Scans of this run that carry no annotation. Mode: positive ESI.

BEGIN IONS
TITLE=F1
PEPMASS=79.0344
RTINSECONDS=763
61.0109 33
62.0187 8
62.9901 3
63.9979 100
END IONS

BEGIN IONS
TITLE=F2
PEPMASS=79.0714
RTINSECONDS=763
61.0109 34
62.0187 9
62.9901 4
63.9979 100
END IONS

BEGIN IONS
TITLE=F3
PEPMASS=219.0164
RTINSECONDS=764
61.0109 2
116.9664 3
130.9821 7
144.9977 29
159.0134 100
159.0807 3
159.1170 3
173.0291 13
173.0963 2
176.9697 2
205.0011 3
219.0169 12
END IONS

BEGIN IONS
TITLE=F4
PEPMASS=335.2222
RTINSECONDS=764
151.0760 2
161.0963 3
173.0964 2
190.1229 3
253.1224 3
254.1258 13
255.1325 100
257.1173 3
271.1326 4
275.1030 2
275.1273 2
289.1189 3
289.1442 3
299.1267 3
299.1641 2
317.1136 7
317.1368 3
317.1736 2
END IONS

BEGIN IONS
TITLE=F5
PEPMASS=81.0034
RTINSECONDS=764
63.0066 36
64.0145 8
64.9859 3
65.9937 100
END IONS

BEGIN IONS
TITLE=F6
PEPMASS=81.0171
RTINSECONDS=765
63.0066 22
64.0145 5
64.9859 2
65.9937 60
81.0171 100
END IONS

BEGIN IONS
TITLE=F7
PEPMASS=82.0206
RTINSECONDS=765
62.0143 1
64.0100 20
64.9859 1
65.0178 5
65.9937 33
66.9971 26
80.0578 1
82.0205 100
END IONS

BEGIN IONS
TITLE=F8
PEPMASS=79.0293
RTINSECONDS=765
61.0108 34
62.0187 8
62.9901 4
63.9979 100
END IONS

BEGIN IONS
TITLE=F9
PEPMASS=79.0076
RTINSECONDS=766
61.0108 35
62.0187 9
62.9901 4
63.9979 100
END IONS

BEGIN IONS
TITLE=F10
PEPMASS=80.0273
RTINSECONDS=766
53.0388 1
62.0103 8
62.0141 22
62.9901 1
63.0180 2
63.0220 5
63.9979 35
64.9974 23
65.0011 29
80.0244 100
END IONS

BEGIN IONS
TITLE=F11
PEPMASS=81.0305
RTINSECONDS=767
63.0066 36
64.0144 9
64.9859 4
65.9936 100
END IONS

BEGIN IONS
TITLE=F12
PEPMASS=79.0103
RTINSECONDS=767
61.0108 34
62.0187 8
62.9901 4
63.9979 100
END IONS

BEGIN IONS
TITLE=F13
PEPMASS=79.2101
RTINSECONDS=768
61.0108 34
62.0187 9
62.9901 4
63.9979 100
END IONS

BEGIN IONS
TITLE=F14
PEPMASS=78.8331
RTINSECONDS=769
61.0108 34
62.0187 8
62.9901 4
63.9979 100
END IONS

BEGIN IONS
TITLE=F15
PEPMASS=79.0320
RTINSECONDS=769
61.0109 33
62.0187 8
62.9901 4
63.9979 100
END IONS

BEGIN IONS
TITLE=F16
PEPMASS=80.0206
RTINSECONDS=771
53.0388 1
62.0103 8
62.0142 22
62.9901 1
63.0181 2
63.0220 5
63.9979 36
64.9974 25
65.0012 30
80.0216 38
80.0246 100
END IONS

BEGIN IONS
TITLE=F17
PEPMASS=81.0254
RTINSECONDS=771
63.0066 34
64.0145 8
64.9859 3
65.9937 100
END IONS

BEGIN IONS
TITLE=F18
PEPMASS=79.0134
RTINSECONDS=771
61.0109 34
62.0187 8
62.9901 4
63.9979 100
END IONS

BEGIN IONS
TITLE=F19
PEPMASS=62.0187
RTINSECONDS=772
59.9667 5
62.0187 100
END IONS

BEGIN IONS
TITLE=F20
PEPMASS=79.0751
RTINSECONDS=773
61.0109 34
62.0187 8
62.9901 4
63.9979 100
END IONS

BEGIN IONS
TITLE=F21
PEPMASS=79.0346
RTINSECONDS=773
61.0109 34
62.0187 9
62.9902 4
63.9979 100
END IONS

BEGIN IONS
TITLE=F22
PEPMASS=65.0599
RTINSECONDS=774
50.2610 97
57.8913 87
58.8968 100
END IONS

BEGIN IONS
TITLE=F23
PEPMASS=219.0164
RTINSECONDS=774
61.0109 2
91.0544 3
116.9665 3
130.9821 7
144.9978 28
147.0555 2
159.0134 100
159.0809 2
159.1172 3
173.0291 13
173.0963 2
173.1327 2
177.0911 2
191.1070 3
201.0916 3
201.1278 2
205.0010 2
219.0170 12
END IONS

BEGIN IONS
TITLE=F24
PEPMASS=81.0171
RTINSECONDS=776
63.0067 22
64.0145 5
64.9859 2
65.9937 61
81.0171 100
END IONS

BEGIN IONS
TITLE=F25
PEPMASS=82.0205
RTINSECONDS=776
62.0143 1
64.0100 21
64.9859 1
65.0178 5
65.9937 34
66.9971 29
80.0578 1
82.0206 100
END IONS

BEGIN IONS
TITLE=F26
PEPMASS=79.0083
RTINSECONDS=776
61.0108 33
62.0187 9
62.9901 4
63.9979 100
END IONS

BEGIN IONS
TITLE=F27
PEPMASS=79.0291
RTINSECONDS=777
61.0109 33
62.0187 9
62.9901 4
63.9979 100
END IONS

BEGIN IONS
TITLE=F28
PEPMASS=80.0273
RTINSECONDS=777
53.0389 1
62.0104 8
62.0142 22
62.9901 1
63.0181 2
63.0220 5
63.9979 35
64.9974 24
65.0012 29
80.0246 100
END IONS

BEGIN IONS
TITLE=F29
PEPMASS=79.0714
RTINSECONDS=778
61.0108 33
62.0187 8
62.9901 3
63.9979 100
END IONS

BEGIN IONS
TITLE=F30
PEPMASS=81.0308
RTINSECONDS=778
63.0066 36
64.0145 9
64.9859 4
65.9937 100
END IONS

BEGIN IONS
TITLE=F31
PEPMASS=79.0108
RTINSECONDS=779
61.0109 34
62.0187 8
62.9901 3
63.9979 100
END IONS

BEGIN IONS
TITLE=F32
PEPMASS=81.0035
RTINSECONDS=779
63.0066 35
64.0145 9
64.9859 3
65.9937 100
END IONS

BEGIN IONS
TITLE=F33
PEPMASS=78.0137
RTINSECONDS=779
61.0109 16
62.0187 3
62.9901 100
63.9979 39
78.0135 32
END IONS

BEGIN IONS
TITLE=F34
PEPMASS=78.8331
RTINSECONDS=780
61.0109 34
62.0187 8
62.9901 4
63.9979 100
END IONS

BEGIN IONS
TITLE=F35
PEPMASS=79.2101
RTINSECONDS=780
61.0108 34
62.0186 8
62.9901 4
63.9979 100
END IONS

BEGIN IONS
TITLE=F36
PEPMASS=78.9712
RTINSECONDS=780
61.0108 34
62.0187 8
62.9901 4
63.9979 100
END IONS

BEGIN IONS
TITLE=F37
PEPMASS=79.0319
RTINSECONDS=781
61.0109 34
62.0187 8
62.9901 4
63.9979 100
END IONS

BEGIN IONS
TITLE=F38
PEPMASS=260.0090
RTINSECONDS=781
96.0809 1
137.1077 2
137.9546 1
155.0858 49
170.0548 12
183.0808 1
188.0653 1
201.0916 1
214.0859 1
228.2323 2
229.1223 1
242.0815 1
242.1171 1
242.1540 2
242.2117 1
260.0095 100
END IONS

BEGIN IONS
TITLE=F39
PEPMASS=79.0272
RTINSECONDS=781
61.0109 34
62.0187 8
62.9901 4
63.9979 100
END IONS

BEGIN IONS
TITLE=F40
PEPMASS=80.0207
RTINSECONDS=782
53.0389 1
62.0104 8
62.0142 21
62.9901 1
63.0181 2
63.0220 5
63.9979 34
64.9975 23
65.0011 29
80.0219 36
80.0246 100
END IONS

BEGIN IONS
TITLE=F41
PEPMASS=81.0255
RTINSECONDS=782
63.0066 36
64.0145 8
64.9859 4
65.9937 100
END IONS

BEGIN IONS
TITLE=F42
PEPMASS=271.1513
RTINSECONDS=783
165.0886 68
195.0993 15
211.0756 5
211.1121 2
211.1487 2
225.0917 2
225.1278 3
229.0865 6
243.1384 2
253.0860 4
253.1213 2
271.1519 100
END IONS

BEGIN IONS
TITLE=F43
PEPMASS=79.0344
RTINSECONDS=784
61.0109 34
62.0187 8
62.9901 3
63.9979 100
END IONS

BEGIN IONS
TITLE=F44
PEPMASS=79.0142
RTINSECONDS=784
61.0109 33
62.0187 8
62.9902 3
63.9979 100
END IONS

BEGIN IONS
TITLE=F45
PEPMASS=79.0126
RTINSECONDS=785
61.0109 34
62.0187 8
62.9901 4
63.9979 100
END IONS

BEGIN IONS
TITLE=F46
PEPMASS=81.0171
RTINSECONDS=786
63.0066 21
64.0145 5
64.9859 2
65.9937 61
81.0171 100
END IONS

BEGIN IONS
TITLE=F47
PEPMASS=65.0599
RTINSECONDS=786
54.6537 74
57.6873 65
57.7139 84
58.3641 100
END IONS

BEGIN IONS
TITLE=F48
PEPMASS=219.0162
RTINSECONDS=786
116.9663 3
130.9821 7
131.0857 3
144.9977 27
145.1014 3
159.0134 100
159.0806 4
159.1169 5
173.0291 12
173.0964 3
173.1327 4
177.0914 2
189.0911 4
191.1069 2
201.0918 3
201.1278 3
205.0010 2
219.0169 13
END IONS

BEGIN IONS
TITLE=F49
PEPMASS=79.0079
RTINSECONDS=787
61.0108 34
62.0187 9
62.9901 4
63.9979 100
END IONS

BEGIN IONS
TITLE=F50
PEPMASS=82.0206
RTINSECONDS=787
62.0142 1
64.0100 21
64.9859 1
65.0178 4
65.9937 32
66.9971 26
80.0577 1
82.0205 100
END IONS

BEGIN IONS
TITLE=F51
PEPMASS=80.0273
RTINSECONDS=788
53.0388 1
62.0103 8
62.0141 22
62.9901 1
63.0181 2
63.0220 5
63.9979 35
64.9974 23
65.0011 30
80.0246 100
END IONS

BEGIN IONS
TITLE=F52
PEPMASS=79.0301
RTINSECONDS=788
61.0109 33
62.0187 8
62.9901 3
63.9979 100
END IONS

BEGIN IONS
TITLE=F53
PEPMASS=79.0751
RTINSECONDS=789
61.0108 35
62.0186 8
62.9901 4
63.9978 100
END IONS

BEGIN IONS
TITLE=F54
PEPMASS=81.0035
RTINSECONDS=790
63.0066 35
64.0144 9
64.9859 4
65.9937 100
END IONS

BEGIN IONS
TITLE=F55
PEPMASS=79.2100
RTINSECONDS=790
61.0108 34
62.0187 8
62.9901 4
63.9979 100
END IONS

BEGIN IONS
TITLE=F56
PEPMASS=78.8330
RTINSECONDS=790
61.0108 34
62.0186 8
62.9901 3
63.9979 100
END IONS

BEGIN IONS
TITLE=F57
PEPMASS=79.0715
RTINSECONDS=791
61.0108 34
62.0186 8
62.9901 4
63.9979 100
END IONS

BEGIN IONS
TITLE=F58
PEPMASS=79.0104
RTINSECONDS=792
61.0108 34
62.0187 8
62.9901 4
63.9979 100
END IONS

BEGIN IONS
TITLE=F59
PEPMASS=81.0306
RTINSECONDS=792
63.0066 36
64.0145 9
64.9859 4
65.9937 100
END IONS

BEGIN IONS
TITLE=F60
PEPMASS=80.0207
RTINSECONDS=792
53.0388 1
62.0103 8
62.0141 22
62.9901 1
63.0181 2
63.0220 5
63.9979 35
64.9974 23
65.0011 30
80.0218 37
80.0246 100
END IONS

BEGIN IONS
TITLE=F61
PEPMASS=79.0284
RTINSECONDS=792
61.0108 34
62.0187 8
62.9901 4
63.9979 100
END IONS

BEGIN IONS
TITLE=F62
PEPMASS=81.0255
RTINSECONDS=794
63.0066 36
64.0145 8
64.9859 4
65.9937 100
END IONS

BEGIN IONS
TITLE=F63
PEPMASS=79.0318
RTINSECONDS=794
61.0108 33
62.0187 9
62.9901 4
63.9979 100
END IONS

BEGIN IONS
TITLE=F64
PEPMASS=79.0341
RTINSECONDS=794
61.0109 33
62.0187 9
62.9901 4
63.9979 100
END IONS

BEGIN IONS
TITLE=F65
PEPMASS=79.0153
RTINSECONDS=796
61.0108 33
62.0187 8
62.9901 4
63.9979 100
END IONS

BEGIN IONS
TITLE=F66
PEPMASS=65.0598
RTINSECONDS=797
55.6263 100
63.1189 87
END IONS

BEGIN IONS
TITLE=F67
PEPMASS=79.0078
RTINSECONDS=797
61.0108 34
62.0187 8
62.9901 4
63.9979 100
END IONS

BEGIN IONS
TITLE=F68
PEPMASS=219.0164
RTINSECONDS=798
119.0857 2
130.9821 7
144.9977 27
145.1014 3
159.0134 100
159.0805 3
159.1170 6
161.0961 3
162.0915 2
173.0290 12
173.0963 4
173.1327 4
177.0911 3
191.1071 2
201.0921 4
201.1277 4
219.0171 12
END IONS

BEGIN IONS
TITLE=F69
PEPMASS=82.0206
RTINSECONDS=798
62.0143 1
64.0100 22
64.9859 1
65.0178 4
65.9937 32
66.9971 27
80.0577 1
82.0205 100
END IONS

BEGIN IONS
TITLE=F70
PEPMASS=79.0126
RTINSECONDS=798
61.0109 34
62.0187 8
62.9901 4
63.9979 100
END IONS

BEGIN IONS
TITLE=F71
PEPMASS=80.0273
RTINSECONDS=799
53.0388 1
62.0103 8
62.0141 21
62.9901 1
63.0181 2
63.0220 5
63.9979 35
64.9974 23
65.0011 30
80.0245 100
END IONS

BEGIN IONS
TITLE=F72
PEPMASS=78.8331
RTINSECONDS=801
61.0109 33
62.0187 8
62.9901 4
63.9979 100
END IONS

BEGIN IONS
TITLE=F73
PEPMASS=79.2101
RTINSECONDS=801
61.0108 33
62.0187 9
62.9901 4
63.9979 100
END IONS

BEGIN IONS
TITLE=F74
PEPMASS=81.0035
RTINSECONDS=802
63.0066 35
64.0145 9
64.9859 4
65.9937 100
END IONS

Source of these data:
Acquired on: Q Exactive HF
Preparation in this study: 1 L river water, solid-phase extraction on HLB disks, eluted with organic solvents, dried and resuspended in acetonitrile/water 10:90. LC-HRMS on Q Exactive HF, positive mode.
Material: river surface water
Setting: river, Luxembourg monitoring
Method: LC-HRMS Q Exactive HF, positive mode
Extract: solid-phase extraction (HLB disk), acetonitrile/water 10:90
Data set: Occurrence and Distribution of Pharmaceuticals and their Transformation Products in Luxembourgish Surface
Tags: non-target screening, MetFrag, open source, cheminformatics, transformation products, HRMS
